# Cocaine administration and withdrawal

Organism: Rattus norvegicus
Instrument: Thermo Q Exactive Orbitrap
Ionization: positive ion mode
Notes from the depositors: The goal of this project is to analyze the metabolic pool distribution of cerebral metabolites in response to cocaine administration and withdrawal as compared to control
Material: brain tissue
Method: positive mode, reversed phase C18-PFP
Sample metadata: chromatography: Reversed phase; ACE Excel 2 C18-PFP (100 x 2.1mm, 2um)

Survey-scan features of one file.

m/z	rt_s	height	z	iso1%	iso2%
378.0	201	3.0e4	-	-	-
948.4	202	8.8e4	1	51	-
187.0	202	6.2e4	-	-	-
859.5	202	5.8e4	1	46	-
645.1	202	5.7e4	-	-	-
895.8	202	7.2e4	-	-	-
859.9	202	5.1e4	-	-	-
315.5	202	4.9e4	-	-	-
474.9	202	4.4e4	-	-	-
841.1	202	3.9e4	-	-	-
176.1	202	3.0e4	-	-	-
91.2	203	5.8e4	-	-	-
184.1	203	1.1e5	-	-	-
818.5	203	8.8e4	-	-	-
292.2	203	4.2e4	-	-	-
909.4	203	3.0e4	1	31	-
791.1	204	6.2e4	1	36	-
244.2	204	5.4e4	-	-	-
540.7	204	4.0e4	-	-	-
837.1	204	3.2e4	-	-	-
782.2	204	3.7e4	-	-	-
985.8	204	3.6e4	-	-	-
321.1	204	3.3e4	-	-	-
928.5	204	3.2e4	-	-	-
857.4	204	3.0e4	-	-	-
264.0	204	1.1e5	-	-	-
377.2	204	6.6e4	-	-	-
372.3	204	5.1e4	-	-	-
221.0	205	8.9e4	-	-	-
226.2	205	4.9e4	-	-	-
277.2	205	4.2e4	-	-	-
469.2	205	8.7e4	-	-	-
95.7	205	7.0e4	-	-	-
881.6	205	4.4e4	-	-	-
918.4	205	3.8e4	-	-	-
99.2	205	3.5e4	-	-	-
975.4	205	3.4e4	-	-	-
473.8	205	3.0e4	-	-	-
468.9	206	4.9e4	-	-	-
258.1	206	4.2e4	-	-	-
940.6	206	4.1e4	1	45	-
923.8	206	3.4e4	-	-	-
870.4	206	9.1e4	-	-	-
208.2	206	9.0e4	-	-	-
638.3	206	3.1e4	-	-	-
696.6	206	3.0e4	-	-	-
876.5	206	3.6e4	-	-	-
808.3	206	3.0e4	-	-	-
725.6	207	5.3e4	-	-	-
622.2	207	4.2e4	-	-	-
130.2	207	1.3e5	-	-	-
337.6	207	5.8e4	-	-	-
988.4	207	3.7e4	-	-	-
318.2	207	3.6e4	-	-	-
732.4	208	9.3e4	-	-	-
310.0	208	6.7e4	-	-	-
605.9	208	6.3e4	-	-	-
103.2	208	6.2e4	-	-	-
774.0	208	5.4e4	-	-	-
877.5	208	5.4e4	-	-	-
581.0	208	4.6e4	1	29	-
427.2	208	4.5e4	-	-	-
726.9	208	4.5e4	1	73	-
326.7	208	4.3e4	-	-	-
731.8	208	4.1e4	-	-	-
764.2	208	3.2e4	-	-	-
449.8	208	1.3e5	1	27	-
445.9	208	1.1e5	-	-	-
726.5	208	1.0e5	1	32	-
423.2	208	9.2e4	-	-	-
447.0	208	9.0e4	-	-	-
313.1	208	7.7e4	-	-	-
448.0	208	7.4e4	-	-	-
606.9	208	7.0e4	-	-	-
425.2	208	6.9e4	-	-	-
415.2	208	6.8e4	-	-	-
424.2	208	5.8e4	-	-	-
689.4	208	5.5e4	-	-	-
311.0	208	5.4e4	-	-	-
765.2	208	5.3e4	-	-	-
298.0	208	5.3e4	-	-	-
468.4	208	4.9e4	-	-	-
580.1	208	4.9e4	-	-	-
426.2	208	4.3e4	-	-	-
364.0	208	4.2e4	-	-	-
647.0	208	4.2e4	-	-	-
316.0	208	4.1e4	-	-	-
332.1	208	4.1e4	-	-	-
610.0	208	4.0e4	-	-	-
428.2	208	4.0e4	-	-	-
416.2	208	3.9e4	-	-	-
749.5	208	3.6e4	-	-	-
299.0	208	3.5e4	-	-	-
219.1	208	3.5e4	-	-	-
309.2	208	3.2e4	-	-	-
846.7	208	3.1e4	-	-	-
136.2	208	1.3e5	-	-	-
737.0	208	1.1e5	-	-	-
604.9	208	9.1e4	-	-	-
315.0	208	8.2e4	-	-	-
